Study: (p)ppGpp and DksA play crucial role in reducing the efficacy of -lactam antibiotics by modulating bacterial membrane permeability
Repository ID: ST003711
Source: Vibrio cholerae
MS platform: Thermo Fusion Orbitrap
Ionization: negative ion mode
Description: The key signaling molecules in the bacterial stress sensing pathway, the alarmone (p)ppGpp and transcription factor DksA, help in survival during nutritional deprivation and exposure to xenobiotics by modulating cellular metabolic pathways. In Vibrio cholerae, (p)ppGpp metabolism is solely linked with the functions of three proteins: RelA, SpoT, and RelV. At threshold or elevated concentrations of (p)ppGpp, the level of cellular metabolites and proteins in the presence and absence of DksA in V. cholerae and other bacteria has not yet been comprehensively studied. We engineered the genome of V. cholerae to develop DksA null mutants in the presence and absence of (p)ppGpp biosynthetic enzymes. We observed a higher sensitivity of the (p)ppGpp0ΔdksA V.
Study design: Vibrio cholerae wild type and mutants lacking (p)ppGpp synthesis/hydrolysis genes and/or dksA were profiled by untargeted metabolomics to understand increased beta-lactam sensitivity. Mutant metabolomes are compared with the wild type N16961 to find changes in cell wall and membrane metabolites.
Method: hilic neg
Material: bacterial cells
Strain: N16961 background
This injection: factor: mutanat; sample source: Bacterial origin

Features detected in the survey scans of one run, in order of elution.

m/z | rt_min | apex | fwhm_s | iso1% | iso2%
141.106 | 7.43 | 1.9e4 | 25 | - | -
140.962 | 7.43 | 1.8e4 | 14 | - | -
617.225 | 7.43 | 1.8e4 | 25 | - | -
140.009 | 7.43 | 1.7e4 | 19 | - | -
839.046 | 7.43 | 1.7e4 | 14 | - | -
292.003 | 7.43 | 1.4e4 | 19 | - | -
141.114 | 7.46 | 5.9e4 | 18 | - | -
803.963 | 7.46 | 4.9e4 | 21 | 50 | -
141.055 | 7.46 | 3.7e4 | 23 | - | -
141.058 | 7.46 | 2.7e4 | 26 | - | -
636.494 | 7.46 | 2.6e4 | 18 | - | -
683.982 | 7.46 | 2.3e4 | 16 | - | -
141.060 | 7.46 | 2.0e4 | 18 | - | -
785.476 | 7.46 | 2.0e4 | 18 | - | -
968.471 | 7.46 | 1.9e4 | 12 | - | -
303.611 | 7.49 | 5.6e4 | 11 | - | -
539.021 | 7.49 | 5.4e4 | 23 | - | -
985.512 | 7.49 | 5.2e4 | 18 | - | -
304.956 | 7.49 | 4.8e4 | 16 | - | -
385.008 | 7.49 | 4.6e4 | 12 | - | -
913.039 | 7.49 | 4.3e4 | 16 | - | -
389.061 | 7.49 | 4.2e4 | 14 | - | -
512.987 | 7.49 | 4.0e4 | 23 | - | -
577.010 | 7.49 | 3.8e4 | 26 | - | -
978.002 | 7.49 | 3.8e4 | 14 | 78 | -
386.930 | 7.49 | 3.7e4 | 14 | - | -
997.492 | 7.49 | 3.5e4 | 18 | 78 | -
691.209 | 7.49 | 3.3e4 | 19 | - | -
140.981 | 7.49 | 3.3e4 | 11 | - | -
141.120 | 7.49 | 3.2e4 | 23 | - | -
141.043 | 7.49 | 3.2e4 | 19 | - | -
725.988 | 7.49 | 3.0e4 | 21 | - | -
140.976 | 7.49 | 3.0e4 | 18 | - | -
223.909 | 7.49 | 3.0e4 | 14 | - | -
855.499 | 7.49 | 2.9e4 | 16 | - | -
471.744 | 7.49 | 2.7e4 | 14 | - | -
141.201 | 7.49 | 2.7e4 | 23 | - | -
222.978 | 7.49 | 2.5e4 | 26 | - | -
466.338 | 7.49 | 2.5e4 | 14 | - | -
822.984 | 7.49 | 1.9e4 | 19 | - | -
592.029 | 7.52 | 6.0e4 | 23 | - | -
673.028 | 7.52 | 5.7e4 | 23 | - | -
874.488 | 7.52 | 5.5e4 | 14 | - | -
699.001 | 7.52 | 5.4e4 | 18 | - | -
897.531 | 7.52 | 5.3e4 | 21 | - | -
756.040 | 7.52 | 4.9e4 | 18 | - | -
884.520 | 7.52 | 4.9e4 | 11 | - | -
686.519 | 7.52 | 4.8e4 | 14 | - | -
987.015 | 7.52 | 4.8e4 | 14 | - | -
797.544 | 7.52 | 4.4e4 | 14 | - | -
966.022 | 7.52 | 4.3e4 | 16 | - | -
679.010 | 7.52 | 4.1e4 | 12 | - | -
534.494 | 7.52 | 3.5e4 | 21 | - | -
790.034 | 7.52 | 3.1e4 | 18 | - | -
554.490 | 7.52 | 2.9e4 | 14 | - | -
577.566 | 7.52 | 2.8e4 | 14 | - | -
604.015 | 7.52 | 2.5e4 | 11 | - | -
635.016 | 7.52 | 1.8e4 | 16 | - | -
716.998 | 7.55 | 5.7e4 | 7 | - | -
659.001 | 7.55 | 5.2e4 | 23 | - | -
817.010 | 7.55 | 5.2e4 | 5 | - | -
758.968 | 7.55 | 4.5e4 | 11 | - | -
141.087 | 7.55 | 4.2e4 | 18 | - | -
869.992 | 7.55 | 4.2e4 | 19 | - | -
120.038 | 7.55 | 3.6e4 | 28 | - | -
140.947 | 7.55 | 3.4e4 | 11 | - | -
140.833 | 7.55 | 3.0e4 | 26 | - | -
951.996 | 7.55 | 2.8e4 | 7 | - | -
332.003 | 7.55 | 2.2e4 | 26 | - | -
140.927 | 7.55 | 2.2e4 | 14 | - | -
141.100 | 7.55 | 2.0e4 | 9 | - | -
200.973 | 7.55 | 1.6e4 | 9 | - | -
747.490 | 7.55 | 1.5e4 | 11 | - | -
635.963 | 7.58 | 5.0e4 | 7 | - | -
347.020 | 7.58 | 4.8e4 | 28 | - | -
606.999 | 7.58 | 4.1e4 | 5 | - | -
140.920 | 7.58 | 3.7e4 | 11 | - | -
712.963 | 7.58 | 3.6e4 | 5 | - | -
223.060 | 7.58 | 2.9e4 | 26 | - | -
658.955 | 7.58 | 2.9e4 | 5 | - | -
802.954 | 7.58 | 2.9e4 | 28 | - | -
418.974 | 7.58 | 2.8e4 | 5 | - | -
576.952 | 7.58 | 2.5e4 | 7 | - | -
289.050 | 7.58 | 2.3e4 | 5 | - | -
428.977 | 7.58 | 2.1e4 | 7 | - | -
479.979 | 7.58 | 2.1e4 | 25 | - | -
329.988 | 7.58 | 1.3e4 | 9 | - | -
179.038 | 7.61 | 5.3e4 | 7 | - | -
368.977 | 7.61 | 3.9e4 | 11 | - | -
630.960 | 7.61 | 3.9e4 | 5 | - | -
376.964 | 7.61 | 2.6e4 | 48 | - | -
346.974 | 7.61 | 2.4e4 | 7 | - | -
696.932 | 7.61 | 2.4e4 | 5 | - | -
548.957 | 7.61 | 2.1e4 | 12 | - | -
494.949 | 7.61 | 1.8e4 | 5 | - | -
232.966 | 7.61 | 1.6e4 | 9 | - | -
344.958 | 7.64 | 4.8e4 | 21 | - | -
125.043 | 7.64 | 3.4e4 | 9 | - | -
204.971 | 7.64 | 2.8e4 | 11 | - | -
286.974 | 7.64 | 2.6e4 | 7 | - | -
100.985 | 7.64 | 2.0e4 | 27 | - | -
386.943 | 7.64 | 1.5e4 | 11 | - | -
304.940 | 7.64 | 1.2e4 | 18 | - | -
264.971 | 7.64 | 8.5e3 | 7 | - | -
116.928 | 7.67 | 2.1e4 | 73 | - | -
384.951 | 7.67 | 2.0e4 | 16 | - | -
74.962 | 7.67 | 1.4e4 | 41 | - | -
630.903 | 7.67 | 9.3e3 | 18 | - | -
248.940 | 7.67 | 9.1e3 | 14 | - | -
442.909 | 7.67 | 8.8e3 | 19 | - | -
648.926 | 7.67 | 8.4e3 | 16 | - | -
332.059 | 7.67 | 6.7e3 | 21 | - | -
156.965 | 7.67 | 6.3e3 | 14 | - | -
500.951 | 7.67 | 6.1e3 | 21 | - | -
638.890 | 7.67 | 6.0e3 | 92 | - | -
670.896 | 7.67 | 5.1e3 | 9 | - | -
76.959 | 7.67 | 5.0e3 | 30 | - | -
196.983 | 7.67 | 4.7e3 | 34 | - | -
524.939 | 7.70 | 2.1e4 | 30 | - | -
484.920 | 7.70 | 1.2e4 | 19 | - | -
582.897 | 7.70 | 1.2e4 | 30 | - | -
564.931 | 7.70 | 1.1e4 | 18 | - | -
646.934 | 7.70 | 9.7e3 | 14 | - | -
548.900 | 7.70 | 8.9e3 | 19 | - | -
146.966 | 7.70 | 8.4e3 | 30 | - | -
664.901 | 7.70 | 8.0e3 | 25 | - | -
606.916 | 7.70 | 8.0e3 | 7 | - | -
590.885 | 7.70 | 7.8e3 | 16 | - | -
662.908 | 7.70 | 6.2e3 | 14 | - | -
420.946 | 7.70 | 5.4e3 | 18 | - | -
286.917 | 7.70 | 5.2e3 | 23 | - | -
542.880 | 7.70 | 5.2e3 | 18 | - | -
568.920 | 7.70 | 4.9e3 | 12 | - | -
143.021 | 7.73 | 6.1e4 | 7 | - | -
302.948 | 7.73 | 2.1e4 | 16 | - | -
222.937 | 7.73 | 1.6e4 | 23 | - | -
566.923 | 7.73 | 1.2e4 | 16 | - | -
368.920 | 7.73 | 1.2e4 | 14 | - | -
144.975 | 7.73 | 1.0e4 | 23 | - | -
299.102 | 7.73 | 8.4e3 | 27 | - | -
435.270 | 7.73 | 7.3e3 | 168 | - | -
134.047 | 7.76 | 5.3e4 | 27 | - | -
220.945 | 7.76 | 2.7e4 | 34 | - | -
402.917 | 7.76 | 1.3e4 | 32 | - | -
418.948 | 7.76 | 1.1e4 | 28 | - | -
524.913 | 7.76 | 7.9e3 | 12 | - | -
384.894 | 7.76 | 7.9e3 | 43 | - | -
356.104 | 7.76 | 7.2e3 | 14 | - | -
180.840 | 7.76 | 7.0e3 | 9 | - | -
466.897 | 7.76 | 6.5e3 | 27 | - | -
299.006 | 7.76 | 6.4e3 | 51 | - | -
404.914 | 7.76 | 6.2e3 | 28 | - | -
622.890 | 7.76 | 5.4e3 | 23 | - | -
151.051 | 7.76 | 4.8e3 | 12 | - | -
118.952 | 7.79 | 1.5e4 | 44 | - | -
482.928 | 7.79 | 1.1e4 | 30 | - | -
146.046 | 7.79 | 9.3e3 | 85 | - | -
606.859 | 7.79 | 7.2e3 | 25 | - | -
502.892 | 7.79 | 6.8e3 | 28 | - | -
540.887 | 7.79 | 6.5e3 | 30 | - | -
322.911 | 7.79 | 5.9e3 | 35 | - | -
646.877 | 7.79 | 5.7e3 | 35 | - | -
486.918 | 7.79 | 5.4e3 | 11 | - | -
224.934 | 7.79 | 5.2e3 | 19 | - | -
320.914 | 7.82 | 1.6e4 | 43 | - | -
434.922 | 7.82 | 9.4e3 | 48 | - | -
540.970 | 7.82 | 7.1e3 | 28 | - | -
117.976 | 7.82 | 5.0e3 | 37 | - | -
362.931 | 7.82 | 4.8e3 | 55 | - | -
442.936 | 7.85 | 1.8e4 | 41 | - | -
298.932 | 7.85 | 1.3e4 | 37 | - | -
171.874 | 7.85 | 7.4e3 | 377 | - | -
544.941 | 7.85 | 5.5e3 | 19 | - | -
516.925 | 7.85 | 5.5e3 | 35 | - | -
524.856 | 7.85 | 5.4e3 | 18 | - | -
584.895 | 7.85 | 5.2e3 | 27 | - | -
178.073 | 7.85 | 4.9e3 | 7 | - | -
378.872 | 7.85 | 4.9e3 | 37 | - | -
256.939 | 7.85 | 4.7e3 | 60 | - | -
121.029 | 7.88 | 5.3e4 | 28 | - | -
318.922 | 7.88 | 1.8e4 | 57 | - | -
400.925 | 7.88 | 1.3e4 | 30 | - | -
254.942 | 7.88 | 1.2e4 | 71 | - | -
376.880 | 7.88 | 8.7e3 | 44 | - | -
171.006 | 7.88 | 7.6e3 | 99 | - | -
458.884 | 7.88 | 7.6e3 | 34 | - | -
580.905 | 7.88 | 7.1e3 | 44 | - | -
574.828 | 7.88 | 6.5e3 | 44 | - | -
278.903 | 7.88 | 6.1e3 | 43 | - | -
135.895 | 7.88 | 5.9e3 | 21 | - | -
338.943 | 7.88 | 5.8e3 | 39 | - | -
173.551 | 7.88 | 5.6e3 | 21 | - | -
296.870 | 7.88 | 5.2e3 | 48 | - | -
638.864 | 7.88 | 5.1e3 | 30 | - | -
296.927 | 7.88 | 4.7e3 | 28 | - | -
434.266 | 7.90 | 2.8e4 | 172 | - | -
374.245 | 7.90 | 2.4e4 | 151 | - | -
336.945 | 7.90 | 1.6e4 | 43 | - | -
78.959 | 7.90 | 1.6e4 | 101 | - | -
380.935 | 7.90 | 8.4e3 | 39 | - | -
